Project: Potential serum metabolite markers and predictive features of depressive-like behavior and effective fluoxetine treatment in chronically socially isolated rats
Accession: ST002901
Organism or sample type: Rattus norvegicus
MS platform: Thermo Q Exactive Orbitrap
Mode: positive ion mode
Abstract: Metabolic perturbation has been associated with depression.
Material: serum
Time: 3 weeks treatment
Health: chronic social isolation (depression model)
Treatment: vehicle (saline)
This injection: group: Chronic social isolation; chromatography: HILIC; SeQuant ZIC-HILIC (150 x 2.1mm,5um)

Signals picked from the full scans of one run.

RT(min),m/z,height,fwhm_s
4.81,374.041,6.7e4,13
4.81,209.072,4.7e4,20
4.81,257.980,4.4e4,23
4.81,93.045,4.3e4,46
4.81,190.134,4.1e4,33
4.81,83.045,2.9e4,37
4.81,300.289,2.5e4,17
4.81,177.066,2.2e4,46
4.81,167.118,2.1e4,20
4.81,272.185,1.8e4,30
4.87,240.114,6.6e5,17
4.87,137.046,4.0e5,13
4.87,262.237,3.4e5,13
4.87,191.081,2.8e5,13
4.87,125.107,1.1e5,17
4.87,199.144,6.3e4,20
4.87,306.263,4.9e4,20
4.87,338.341,4.3e4,113
4.87,282.278,3.2e4,66
4.87,159.124,3.0e4,70
4.87,222.068,2.1e4,40
4.87,233.058,1.9e4,17
4.87,173.078,1.8e4,17
4.93,218.211,6.0e5,13
4.93,301.139,1.0e5,23
4.93,176.164,6.8e4,13
4.93,280.153,6.1e4,13
4.93,243.133,4.7e4,20
4.93,531.308,3.3e4,17
4.93,252.195,3.2e4,17
4.93,377.208,1.9e4,20
4.98,219.174,7.0e5,17
4.98,199.021,2.4e5,20
4.98,225.123,1.2e5,20
4.98,585.269,1.1e5,20
4.98,340.251,1.1e5,17
4.98,296.004,5.7e4,23
4.98,484.181,4.1e4,13
4.98,136.112,3.4e4,27
4.98,234.079,3.3e4,40
4.98,125.071,3.1e4,63
4.98,300.959,3.1e4,17
4.98,233.074,2.9e4,17
4.98,254.993,2.8e4,16
4.98,267.064,2.8e4,16
4.98,232.081,2.3e4,23
4.98,421.057,2.3e4,13
4.98,221.003,2.2e4,30
4.98,124.058,1.8e4,43
5.04,177.039,1.1e6,23
5.04,194.066,1.0e6,23
5.04,204.138,8.0e5,16
5.04,291.048,2.8e5,23
5.04,342.336,2.6e5,43
5.04,564.063,2.3e5,20
5.04,129.018,2.3e5,20
5.04,173.096,1.9e5,16
5.04,366.336,1.5e5,43
5.04,141.018,1.1e5,20
5.04,95.013,7.4e4,23
5.04,390.335,6.8e4,40
5.04,113.023,6.4e4,20
5.04,274.022,6.1e4,20
5.04,265.110,5.7e4,16
5.04,111.007,5.6e4,20
5.04,569.019,5.3e4,13
5.04,240.195,3.6e4,26
5.04,423.274,3.2e4,13
5.04,159.028,2.4e4,20
5.04,133.063,2.3e4,23
5.09,325.084,6.1e5,23
5.09,250.037,1.4e5,23
5.09,347.066,1.3e5,26
5.09,156.138,8.8e4,20
5.09,235.089,6.3e4,23
5.09,283.111,4.0e4,13
5.09,458.201,3.4e4,20
5.09,391.284,1.8e4,43
5.09,129.070,1.7e4,23
5.15,174.185,2.0e5,13
5.15,537.133,1.5e5,13
5.15,231.097,6.2e4,16
5.15,202.143,5.6e4,23
5.15,149.107,3.6e4,33
5.15,189.080,3.4e4,26
5.15,572.341,2.9e4,20
5.15,288.252,2.3e4,33
5.20,171.076,5.1e5,23
5.20,129.066,2.9e5,23
5.20,214.180,2.4e5,16
5.20,267.097,1.9e5,20
5.20,120.044,1.7e5,16
5.20,247.092,1.7e5,16
5.20,187.107,1.2e5,23
5.20,228.195,9.0e4,79
5.20,269.074,7.9e4,16
5.20,180.102,7.7e4,36
5.20,186.149,7.6e4,16
5.20,115.050,6.1e4,16
5.20,147.076,6.0e4,20
5.20,238.111,5.7e4,30
5.20,220.100,5.5e4,23
5.20,190.107,5.4e4,13
5.20,147.983,3.9e4,129
5.20,234.144,3.4e4,16
5.20,269.149,3.3e4,30
5.20,143.081,3.2e4,36
5.20,105.953,2.7e4,103
5.20,319.138,2.6e4,36
5.20,260.149,1.9e4,16
5.26,148.042,1.2e6,56
5.26,229.118,1.1e6,20
5.26,247.128,6.3e5,23
5.26,116.070,5.9e5,73
5.26,172.060,3.9e5,23
5.26,137.107,3.8e5,20
5.26,124.112,3.3e5,16
5.26,269.110,3.0e5,20
5.26,84.044,2.9e5,33
5.26,132.011,9.5e4,26
5.26,188.128,9.0e4,16
5.26,294.169,8.7e4,20
5.26,130.061,7.5e4,43
5.26,227.042,6.4e4,20
5.26,384.346,5.6e4,56
5.26,103.955,5.3e4,99
5.26,124.076,4.8e4,43
5.26,169.097,3.9e4,23
5.26,71.013,3.9e4,79
5.26,170.081,3.3e4,30
5.26,399.147,3.2e4,13
5.26,233.050,3.0e4,20
5.26,190.084,2.8e4,20
5.26,123.080,2.8e4,76
5.26,142.086,2.4e4,63
5.26,100.072,2.2e4,83
5.26,166.122,2.1e4,20
5.26,136.075,1.9e4,46
5.26,192.138,1.8e4,20
5.31,377.144,1.3e6,20
5.31,132.102,6.0e5,20
5.31,210.091,2.0e5,30
5.31,138.091,1.7e5,26
5.31,395.144,9.6e4,30
5.31,253.118,9.0e4,20
5.31,267.171,4.9e4,46
5.31,275.276,4.2e4,13
5.31,540.497,4.1e4,13
5.31,131.016,3.9e4,33
5.31,182.081,3.8e4,30
5.37,104.107,1.5e6,20
5.37,206.084,1.0e6,30
5.37,88.039,7.7e5,119
5.37,74.096,7.4e5,79
5.37,183.068,5.6e5,17
5.37,82.048,2.6e5,36
5.37,64.016,2.5e5,43
5.37,538.482,2.1e5,13
5.37,158.117,2.0e5,17
5.37,399.126,1.3e5,20
5.37,118.122,1.1e5,40
5.37,88.112,1.1e5,20
5.37,526.482,8.7e4,13
5.37,172.042,8.4e4,33
5.37,223.144,7.0e4,26
5.37,156.065,6.7e4,17
5.37,82.042,6.0e4,175
5.37,343.339,5.6e4,43
5.37,205.050,4.7e4,13
5.37,188.074,4.3e4,26
5.37,271.128,4.2e4,23
5.37,85.039,4.1e4,50
5.37,165.058,3.9e4,13
5.37,256.109,3.6e4,50
5.37,318.227,3.3e4,17
5.37,258.206,3.0e4,36
5.37,296.043,2.9e4,13
5.37,61.042,2.7e4,17
5.37,136.018,2.7e4,26
5.37,236.164,2.6e4,16
5.37,112.075,2.6e4,76
5.37,302.170,2.4e4,13
5.37,139.086,2.2e4,30
5.37,290.123,2.1e4,40
5.37,241.127,2.0e4,13
5.37,186.112,2.0e4,23
5.37,61.028,2.0e4,27
5.37,526.263,1.9e4,20
5.37,85.010,1.8e4,23
5.42,512.466,5.4e5,17
5.42,254.110,1.5e5,23
5.42,582.290,1.4e5,20
5.42,315.973,9.5e4,17
5.42,196.169,8.3e4,17
5.42,160.133,5.2e4,17
5.42,306.100,3.7e4,20
5.42,162.076,3.5e4,33
5.42,230.045,2.7e4,27
5.48,232.129,1.6e6,20
5.48,245.076,7.6e5,17
5.48,215.102,6.0e5,20
5.48,510.451,3.0e5,13
5.48,489.145,2.6e5,17
5.48,281.106,2.5e5,20
5.48,225.006,2.4e5,20
5.48,173.092,2.3e5,20
5.48,145.049,1.8e5,20
5.48,208.064,1.8e5,30
5.48,242.032,1.7e5,20
5.48,329.127,1.7e5,27
5.48,127.086,1.6e5,20
5.48,317.970,1.5e5,17
5.48,267.058,1.5e5,20
5.48,484.435,1.1e5,13
5.48,498.451,9.7e4,13
5.48,293.112,8.6e4,13
5.48,559.175,6.2e4,13
5.48,550.391,5.9e4,20
5.48,511.128,5.7e4,17
5.48,262.103,5.6e4,13
5.48,154.061,4.9e4,13
5.48,191.045,3.9e4,20
5.48,230.011,3.5e4,13
5.48,268.970,3.4e4,17
5.48,259.059,3.1e4,20
5.48,486.101,3.0e4,13
5.48,197.092,2.6e4,33
5.48,165.091,2.1e4,20
5.53,113.034,1.4e6,17
5.53,180.065,2.2e5,20
5.53,128.070,1.7e5,27
5.53,394.170,1.5e5,20
5.53,503.128,6.9e4,13
5.53,127.039,2.8e4,20
5.59,585.269,3.8e5,20
5.59,202.053,8.5e4,20
5.59,476.372,4.9e4,13
5.64,84.057,5.1e5,17
5.64,454.388,3.7e5,13
5.64,456.404,1.7e5,13
5.64,170.117,1.7e5,53
5.64,83.052,8.2e4,17
5.64,222.185,7.7e4,13
5.64,250.037,6.6e4,17
5.64,240.195,4.9e4,17
5.64,406.123,4.3e4,13
5.64,144.044,4.0e4,17
5.64,226.180,3.7e4,49
5.64,604.274,3.6e4,10
5.64,562.253,2.8e4,13
5.64,486.080,2.6e4,13
5.70,111.091,1.0e6,10
5.70,452.372,4.2e5,17
5.70,123.091,3.5e5,17
5.70,233.113,3.5e5,20
5.70,450.358,1.5e5,17
5.70,263.993,9.0e4,20
5.70,442.388,8.8e4,13
5.70,184.037,7.9e4,20
5.70,440.372,5.1e4,13
5.70,677.344,4.9e4,13
5.70,280.048,4.7e4,20
5.70,224.128,2.8e4,17
5.70,126.022,1.9e4,17
5.75,146.060,1.7e6,13
5.75,164.090,7.5e5,13
5.75,187.086,3.4e5,13
5.75,516.298,1.2e5,17
5.75,152.107,9.8e4,17
5.75,446.324,8.8e4,17
5.75,106.588,6.5e4,13
5.75,283.038,6.3e4,17
5.75,177.138,5.9e4,13
5.75,137.046,5.5e4,13
5.75,416.109,5.3e4,20
5.75,133.063,2.7e4,69
5.75,139.111,2.6e4,60
5.75,132.080,2.5e4,20
5.81,210.076,9.1e5,20
5.81,414.357,7.1e5,13
5.81,191.077,6.5e5,13
5.81,533.324,5.6e5,17
5.81,200.164,3.4e5,33
5.81,213.059,2.6e5,13
5.81,412.341,2.4e5,13
5.81,350.120,1.3e5,13
5.81,310.127,1.3e5,16
5.81,85.027,1.2e5,13
5.81,480.277,1.2e5,17
5.81,498.287,6.7e4,17
5.81,151.096,5.3e4,126
5.81,538.279,3.6e4,17
5.87,84.057,9.2e5,46
5.87,338.165,6.2e5,16
5.87,342.336,5.0e5,20
5.87,422.325,4.6e5,13
5.87,108.068,4.4e5,221
5.87,394.294,4.0e5,17
5.87,120.081,4.0e5,26
5.87,127.050,3.5e5,17
5.87,64.016,3.5e5,13
5.87,105.042,3.2e5,79
5.87,370.367,2.7e5,20
5.87,366.336,2.6e5,20
5.87,208.097,1.0e5,16
5.87,390.336,1.0e5,36
5.87,202.143,9.6e4,10
5.87,162.091,6.0e4,13
5.87,129.104,5.7e4,13
5.87,253.154,5.0e4,20
5.87,384.310,5.0e4,23
5.87,129.138,5.0e4,26
5.87,328.159,4.5e4,17
5.87,239.148,4.5e4,30
5.87,119.089,4.4e4,30
5.87,71.060,3.6e4,36
5.87,209.138,3.1e4,106
5.87,133.076,2.9e4,56
5.87,97.076,2.9e4,30
5.87,356.351,2.7e4,30
5.87,181.133,2.4e4,20
5.87,80.037,2.4e4,79
5.87,150.058,2.3e4,17
5.92,60.045,9.4e5,122
5.92,396.310,7.2e5,13
5.92,102.128,4.5e5,23
5.92,531.309,3.9e5,17
5.92,514.282,2.7e5,17
5.92,166.122,1.2e5,17
5.92,209.128,1.1e5,20
5.92,135.091,6.2e4,26
5.92,212.149,4.0e4,30
5.92,94.065,4.0e4,46
5.92,196.133,3.7e4,33
5.92,85.026,3.3e4,26
5.92,97.039,3.1e4,129
5.92,61.028,2.7e4,23
5.92,230.211,2.4e4,102
5.92,134.096,2.1e4,13
5.97,147.091,7.4e5,17
5.97,386.325,4.6e5,17
5.97,181.079,3.2e5,17
5.97,63.274,2.8e5,17
5.97,122.096,1.8e5,43
5.97,164.052,9.6e4,10
5.97,235.089,8.3e4,20
5.97,171.091,7.6e4,13
5.97,146.117,5.9e4,40
5.97,92.037,3.5e4,26
5.97,110.060,3.5e4,72
5.97,61.041,3.4e4,23
5.97,131.089,3.3e4,53
5.97,158.154,2.9e4,30
5.97,89.071,2.3e4,96
6.03,190.049,1.4e6,16
6.03,368.278,1.4e6,13
6.03,271.092,8.0e5,13
6.03,130.050,6.8e5,16
6.03,492.185,5.5e5,13
6.03,385.377,3.4e5,13
6.03,184.060,3.0e5,16
6.03,118.122,1.9e5,33
6.03,154.122,1.4e5,16
6.03,185.071,1.1e5,20
6.03,238.074,7.9e4,26
6.03,202.071,7.9e4,20
6.03,81.047,5.3e4,39
6.03,220.063,4.9e4,26
6.03,222.148,4.8e4,33
6.03,174.076,3.3e4,20
6.08,219.174,7.0e5,13
6.08,171.076,8.0e4,20
6.08,472.183,7.1e4,20
6.08,228.159,4.9e4,33
6.08,248.148,3.0e4,23
6.14,301.171,8.5e5,20
6.14,276.143,5.6e5,20
6.14,316.136,4.4e5,20
6.14,84.081,4.2e5,73
6.14,174.112,3.2e5,20
6.14,358.294,2.6e5,16
6.14,167.118,1.6e5,16
6.14,258.133,1.3e5,13
6.14,156.065,8.8e4,13
6.14,242.082,8.8e4,13
6.14,356.278,8.6e4,20
6.14,274.110,7.7e4,10
6.14,230.138,7.7e4,20
6.14,145.060,7.2e4,23
6.14,73.537,4.7e4,16
6.14,106.052,4.0e4,66
6.19,342.263,5.8e5,13
6.19,303.070,1.4e5,23
6.19,127.039,9.3e4,23
6.19,365.191,8.7e4,13
6.19,325.052,7.8e4,16
6.19,367.339,5.5e4,56
6.19,366.263,4.2e4,16
6.19,183.010,3.2e4,33
6.19,87.100,2.9e4,92
